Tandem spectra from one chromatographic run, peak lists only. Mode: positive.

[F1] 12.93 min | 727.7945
210.0728[221] 228.0383[78] 439.9201[34] 447.1263[47] 455.1263[98] 555.2078[82] 645.2762[40] 681.4678[43] 682.3784[999] 683.3400[299] 707.5312[73] 708.4236[30] 709.5020[89] 710.5217[56]

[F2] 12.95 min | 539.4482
224.9154[225] 256.1482[447] 283.1496[263] 284.1003[404] 311.1832[999] 319.0538[231] 365.0970[739] 425.0432[179] 466.2245[183] 493.0522[201] 501.2439[177] 519.2375[212] 520.1890[291] 521.1937[378]

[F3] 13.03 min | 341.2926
109.1205[770] 110.9605[229] 117.1271[173] 121.0964[170] 123.0925[163] 137.0806[327] 151.0412[125] 160.1466[194] 180.0913[126] 194.1103[153] 201.1157[198] 229.1824[199] 285.1664[999] 328.9926[159]

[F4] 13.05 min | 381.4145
131.0839[230] 132.9905[999] 144.8443[213] 238.9906[299] 243.0216[280] 253.0155[473] 255.1022[549] 295.0847[524] 297.2404[506] 309.0531[805] 361.1803[279] 362.0943[390] 363.0659[326] 363.9326[278]

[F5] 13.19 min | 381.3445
135.0228[335] 144.1146[306] 154.0218[900] 254.0099[71] 279.0473[115] 295.2357[169] 321.0532[999] 325.0518[253] 334.2714[623] 351.0531[392] 360.8963[360] 362.3911[105]

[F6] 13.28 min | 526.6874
270.1874[999] 271.2050[133] 282.1677[83] 300.1559[151] 301.1920[24] 508.4043[62]

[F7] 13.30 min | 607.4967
371.0519[28] 385.1054[30] 433.1375[107] 434.1099[49] 451.1664[104] 477.0816[141] 478.1241[28] 479.2072[24] 493.2211[24] 495.1311[999] 496.1161[285] 523.2194[73] 587.3129[74] 588.3018[33]

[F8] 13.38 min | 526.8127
265.1039[24] 270.1675[999] 271.1703[154] 282.1522[94] 300.1158[153] 301.1709[29] 326.9285[25] 490.3043[21] 507.1667[20] 508.3476[75] 509.0734[26]

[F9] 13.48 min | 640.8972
255.2377[45] 283.1126[999] 284.1824[181] 311.1862[105] 407.1452[35] 425.1644[53] 526.4916[138] 527.2297[39] 560.1473[33] 577.4144[40] 582.2583[35] 593.0298[40] 620.4782[36] 623.4839[40]

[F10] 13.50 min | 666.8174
283.1418[988] 309.1248[999] 329.0595[308] 353.0267[331] 374.2121[190] 477.2146[282] 523.3052[747] 524.3236[271] 525.2924[459] 553.2651[182] 583.2451[258] 647.3784[351] 648.4907[231] 649.4267[175]

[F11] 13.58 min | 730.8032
316.9531[527] 318.9579[530] 373.0193[438] 433.0904[470] 461.0260[431] 683.4630[593] 684.2847[417] 685.5144[528] 686.4539[999] 687.4583[483] 699.4402[596] 711.3453[413] 712.5084[611] 713.3701[769]

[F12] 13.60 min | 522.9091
268.2418[41] 270.2363[747] 271.2015[108] 296.1295[42] 298.2248[999] 299.2343[271] 310.9915[36] 317.0764[38] 461.1494[84] 462.2317[42] 475.2200[75] 502.2281[36] 505.2376[31] 520.5488[41]

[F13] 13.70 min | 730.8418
441.1351[669] 527.2827[737] 587.3766[615] 597.3666[675] 616.5422[667] 646.9964[710] 651.2864[699] 672.5349[532] 685.2291[543] 699.3817[875] 710.4642[999] 711.5557[669] 712.4454[677] 728.4280[785]

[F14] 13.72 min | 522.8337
238.9347[230] 270.2218[828] 271.1924[307] 298.2604[999] 299.2573[135] 439.0570[159] 440.0963[125] 461.7726[237] 475.0519[124] 477.0801[184] 478.3234[149] 503.0340[140] 505.0345[156] 505.2424[154]

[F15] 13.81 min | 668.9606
283.1689[636] 284.2247[134] 311.1967[999] 317.0237[116] 332.9995[308] 389.0214[201] 428.9538[116] 447.0853[308] 585.1649[158] 621.4271[134] 631.4246[140] 633.4180[193] 649.0123[141] 649.4325[197]

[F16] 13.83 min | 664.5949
433.1320[291] 443.2022[311] 451.2085[309] 457.1310[331] 523.3008[999] 525.1534[305] 551.1555[718] 580.2540[297] 607.3193[558] 608.3934[346] 646.4495[474] 647.4647[639] 647.6646[302] 662.4361[676]

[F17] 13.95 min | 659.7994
349.0743[461] 459.0461[824] 487.0531[329] 489.2213[385] 542.2976[329] 577.2221[807] 578.0613[328] 587.4745[398] 619.3892[369] 639.3857[999] 640.2671[426] 641.3399[388] 642.3715[522] 657.2250[370]

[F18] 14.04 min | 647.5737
262.9451[174] 284.9742[64] 419.0126[834] 419.9735[163] 463.0824[192] 513.2150[999] 514.2537[281] 519.0840[127] 520.1431[65] 560.2349[67] 641.4222[92] 642.3393[151] 643.4626[107] 645.3542[155]

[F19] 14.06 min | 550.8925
177.9592[61] 276.7722[61] 281.9595[73] 298.2326[999] 299.2256[166] 377.0811[308] 378.1428[134] 379.2364[76] 405.0733[69] 467.1001[67] 504.5714[90] 504.9409[63] 505.2534[248] 521.0160[109]

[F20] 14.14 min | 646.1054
328.8032[260] 348.9741[321] 375.0530[245] 392.9678[516] 400.1468[272] 463.1286[319] 513.2025[338] 531.1370[340] 601.4588[345] 602.2787[296] 625.1103[259] 625.4160[999] 626.4250[569] 643.6065[320]

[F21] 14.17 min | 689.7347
404.9984[313] 407.0550[301] 549.4989[999] 575.3748[405] 607.3156[833] 611.2974[265] 615.4941[646] 619.3511[301] 622.5659[396] 645.4968[431] 651.3589[308] 653.4349[476] 669.4537[722] 670.4652[404]

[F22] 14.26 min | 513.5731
327.0399[872] 369.0895[443] 412.0221[403] 413.0530[578] 430.1748[553] 430.9588[999] 453.1471[442] 466.7094[477] 494.2217[857] 495.2130[989] 497.0767[526] 498.0853[614] 511.1471[670] 511.5593[810]

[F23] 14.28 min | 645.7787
281.1340[364] 283.1618[414] 341.9663[381] 362.9662[540] 387.1163[494] 389.1036[345] 391.0036[363] 539.3578[360] 557.4529[385] 563.2350[833] 599.3830[380] 603.1677[500] 626.4651[999] 643.3106[370]

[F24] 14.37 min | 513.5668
227.7774[417] 228.8969[999] 242.9592[378] 283.0351[475] 284.1467[380] 327.0470[641] 337.1157[727] 357.1156[361] 398.1472[503] 428.1375[397] 455.1495[435] 480.1779[669] 495.1636[727] 496.2170[836]

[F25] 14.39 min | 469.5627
133.9058[441] 226.9095[999] 270.0314[318] 283.0528[301] 312.2595[345] 313.0424[286] 325.0218[510] 327.1390[371] 385.8356[328] 407.8967[324] 413.1779[353] 424.2091[360] 451.0256[355] 455.9282[250]

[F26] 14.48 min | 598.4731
371.0381[76] 377.1298[999] 378.1273[236] 383.0219[74] 385.0782[91] 397.0668[68] 471.2794[94] 475.1259[212] 481.1111[194] 516.8219[84] 517.2692[200] 534.2404[68] 551.1384[69] 579.4225[174]

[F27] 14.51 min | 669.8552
331.0251[173] 333.0501[826] 334.0978[151] 389.0987[999] 411.0260[201] 415.0101[176] 557.3002[419] 559.2321[208] 649.3862[782] 649.6732[170] 650.4655[668] 651.3844[535] 652.4806[197] 667.5845[910]

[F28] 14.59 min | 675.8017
284.9312[152] 389.0133[597] 389.9673[99] 418.9743[416] 419.9759[130] 436.9707[80] 541.2385[999] 542.2476[300] 543.2454[89] 591.3617[163] 645.3207[102] 646.4031[68] 657.3319[258] 658.3716[142]

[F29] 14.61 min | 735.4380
385.1610[268] 386.2030[98] 501.2209[874] 502.2667[266] 517.2992[72] 519.2197[728] 520.2146[167] 635.4704[72] 653.3529[999] 654.3652[502] 655.3805[73] 731.5375[141] 731.7584[73] 732.5223[99]

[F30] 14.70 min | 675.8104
335.1091[953] 389.0250[999] 395.1711[346] 396.0284[281] 418.9808[601] 541.2323[848] 542.2693[426] 563.1789[323] 591.1475[266] 617.4835[279] 630.2739[491] 645.4705[294] 655.5172[932] 673.5221[260]

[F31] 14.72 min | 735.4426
277.0273[266] 384.9718[281] 475.2303[506] 501.1198[835] 501.9780[280] 519.2930[365] 520.1749[415] 653.4557[539] 654.4149[912] 655.3106[329] 665.2498[268] 666.4871[319] 732.5200[999] 733.5607[551]

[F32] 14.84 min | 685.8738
300.1469[434] 335.1132[724] 350.1777[298] 410.2094[969] 447.1472[788] 450.4176[727] 463.2029[827] 515.2300[407] 653.4561[999] 654.3029[333] 665.3671[249] 669.4280[410] 681.5010[343] 683.4386[251]

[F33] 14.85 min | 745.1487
387.0687[28] 607.3676[219] 608.3345[41] 662.3993[21] 663.4101[999] 664.4229[384] 665.3857[120] 675.4156[564] 676.3179[148] 676.5673[39] 677.4893[37]

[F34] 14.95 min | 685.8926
385.1157[394] 429.1479[301] 430.0529[354] 438.2407[695] 507.2097[607] 539.2751[548] 600.4283[785] 609.3665[350] 615.3112[350] 640.3353[275] 655.3377[323] 664.5510[375] 682.5845[422] 683.2725[999]

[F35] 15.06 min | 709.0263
551.2866[60] 552.2769[34] 607.3558[353] 608.3876[171] 639.4497[34] 641.5156[24] 663.4449[999] 664.3700[391]

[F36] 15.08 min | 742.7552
551.2007[30] 607.3634[298] 608.3920[69] 663.4134[999] 664.4139[182]

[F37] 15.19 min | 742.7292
552.2207[48] 607.2976[283] 608.0928[33] 608.3820[129] 663.4169[999] 664.4302[276]

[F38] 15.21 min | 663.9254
495.1299[276] 496.1495[171] 521.1235[34] 534.1156[34] 551.2321[999] 552.2542[369] 581.1454[37] 607.2942[916] 608.2206[114] 608.4821[106] 609.7898[36] 645.4581[34] 647.3758[62] 661.5128[32]

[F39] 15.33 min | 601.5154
279.0843[40] 314.1160[33] 333.9958[37] 349.0354[999] 349.9978[113] 379.0822[49] 414.4603[42] 415.0244[46] 433.1780[50] 459.1638[137] 583.4868[59] 584.5791[52] 599.3990[108] 599.5886[81]

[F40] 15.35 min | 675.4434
263.0090[336] 389.0119[399] 393.0231[942] 394.0050[213] 403.0486[312] 501.1772[524] 519.2852[999] 541.2020[448] 593.2516[192] 601.4289[445] 602.2720[206] 655.5108[959] 657.3415[361] 673.5428[429]

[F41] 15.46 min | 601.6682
319.1442[73] 348.9981[999] 350.0155[274] 379.0862[65] 414.9601[83] 459.1428[216] 460.1612[102] 471.2645[39] 531.1749[32] 544.2253[53] 545.3013[66] 582.5359[62] 584.2676[35] 599.5219[78]

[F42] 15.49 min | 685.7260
349.0070[355] 463.0329[346] 487.0253[289] 531.2057[289] 571.3420[459] 597.1494[374] 597.3860[357] 617.5847[368] 623.4897[260] 637.3615[411] 663.9912[282] 665.4919[268] 668.5076[384] 683.4203[999]

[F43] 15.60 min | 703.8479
230.9906[65] 375.1655[61] 388.9982[298] 389.9915[108] 418.9677[352] 563.4728[999] 566.3342[57] 569.3528[570] 570.3335[177] 619.3383[123] 674.4653[62] 685.3692[329] 686.3743[104] 701.6187[199]

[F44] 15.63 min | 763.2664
413.1247[255] 414.0437[85] 529.2931[627] 530.2935[288] 545.2387[59] 546.3168[69] 547.2880[471] 548.2273[166] 680.5797[57] 680.8861[69] 681.4273[999] 682.1425[124] 682.3831[391] 683.2864[53]

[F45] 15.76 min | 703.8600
364.8346[40] 388.9726[139] 449.0531[42] 481.1468[41] 489.2343[88] 552.3035[57] 563.4014[999] 569.1757[59] 621.3630[84] 657.4865[106] 671.5081[42] 684.5859[49] 685.3787[52] 701.4313[126]

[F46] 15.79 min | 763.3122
396.0845[184] 482.1347[804] 511.1794[361] 529.2825[359] 530.3254[322] 531.3690[166] 548.2219[251] 663.5214[228] 678.5530[224] 682.4332[999] 716.4586[180] 719.3887[224] 720.3661[206] 726.5440[339]

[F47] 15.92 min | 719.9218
307.9286[433] 339.2411[733] 416.0249[849] 426.9595[772] 518.3658[379] 551.7717[432] 577.5345[690] 583.2720[406] 634.4906[999] 635.2937[912] 635.4573[392] 638.7330[452] 650.8526[488] 703.3340[377]

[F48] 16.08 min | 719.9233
377.2452[103] 397.0445[134] 437.1251[70] 463.0275[110] 465.0642[107] 491.2093[107] 577.4852[999] 578.3676[123] 579.3353[79] 593.3034[99] 621.5016[90] 672.4524[115] 673.4205[84] 699.6158[104]

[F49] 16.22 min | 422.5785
134.0442[190] 148.0995[164] 195.0554[40] 296.0995[50] 322.1661[208] 323.1196[38] 324.0420[33] 336.1285[999] 337.0967[499] 338.1728[49] 340.8049[33] 350.1248[129] 351.1079[97] 364.2064[69]

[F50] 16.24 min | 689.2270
397.0863[67] 433.0217[68] 441.1473[122] 483.2502[75] 501.1784[59] 571.3252[999] 575.4280[52] 606.0843[51] 607.2866[227] 608.3206[102] 620.4278[63] 653.2974[63] 671.3499[78] 672.2405[56]

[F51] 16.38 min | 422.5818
134.0100[75] 148.0279[54] 191.1471[28] 253.1470[26] 296.0138[23] 322.1366[136] 323.0322[35] 336.1252[999] 337.1653[287] 350.0318[83] 351.0924[60] 353.0529[24] 380.3030[28]

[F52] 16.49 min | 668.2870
227.2093[30] 406.0534[22] 490.2413[28] 531.2312[21] 585.2937[24] 586.3530[999] 587.3356[905] 588.4042[224] 589.3254[61] 665.5887[46]

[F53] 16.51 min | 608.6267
321.1467[314] 321.9592[320] 327.0219[928] 397.0980[423] 434.0037[465] 439.2720[299] 467.3448[999] 480.1158[334] 525.3346[320] 526.0549[351] 547.0588[306] 551.2797[308] 564.3014[613] 572.7722[557]

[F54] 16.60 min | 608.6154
255.0223[367] 259.0216[503] 293.9605[923] 438.8062[746] 439.0529[975] 452.8083[402] 453.2123[441] 465.0844[533] 484.3342[399] 493.3354[586] 539.4592[361] 576.3033[837] 589.3655[387] 606.3531[999]

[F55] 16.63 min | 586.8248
312.7297[85] 338.2407[131] 371.0088[143] 377.9596[80] 442.9905[149] 474.1947[775] 475.2196[237] 504.8967[76] 521.1783[98] 530.2542[999] 531.1805[103] 567.3190[156] 568.2435[79] 569.3464[198]

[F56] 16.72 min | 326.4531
186.1265[999] 187.0291[127] 310.2408[97]

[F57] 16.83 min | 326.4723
186.0905[999] 187.0849[238] 310.2717[77]

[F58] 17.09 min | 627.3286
187.0220[325] 270.8209[279] 375.0456[586] 400.2093[387] 477.0842[999] 479.0909[291] 480.1765[327] 543.0745[407] 544.0306[322] 544.9457[827] 545.8210[324] 585.3669[316] 609.2454[427] 625.3635[877]

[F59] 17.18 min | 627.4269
266.8423[389] 368.1468[379] 371.1996[313] 477.1099[999] 478.0909[374] 480.1444[415] 542.9230[546] 555.1794[333] 556.1340[478] 567.5537[470] 572.2736[463] 585.5516[319] 623.4723[311] 625.2667[770]

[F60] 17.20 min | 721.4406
313.1190[43] 313.9916[34] 397.0906[736] 398.1459[133] 577.4088[74] 578.4469[999] 579.4717[318] 580.4236[44] 589.4071[31] 637.2854[66] 638.2296[32] 638.8458[53] 640.1555[48] 647.3677[33]

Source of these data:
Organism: Fungi
Instrument: amaZon X
Preparation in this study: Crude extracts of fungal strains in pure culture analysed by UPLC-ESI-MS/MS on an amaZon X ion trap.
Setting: root endosphere isolate
Method: UPLC-ESI-MS/MS, amaZon X
Material: crude extract of pure fungal culture
Dataset: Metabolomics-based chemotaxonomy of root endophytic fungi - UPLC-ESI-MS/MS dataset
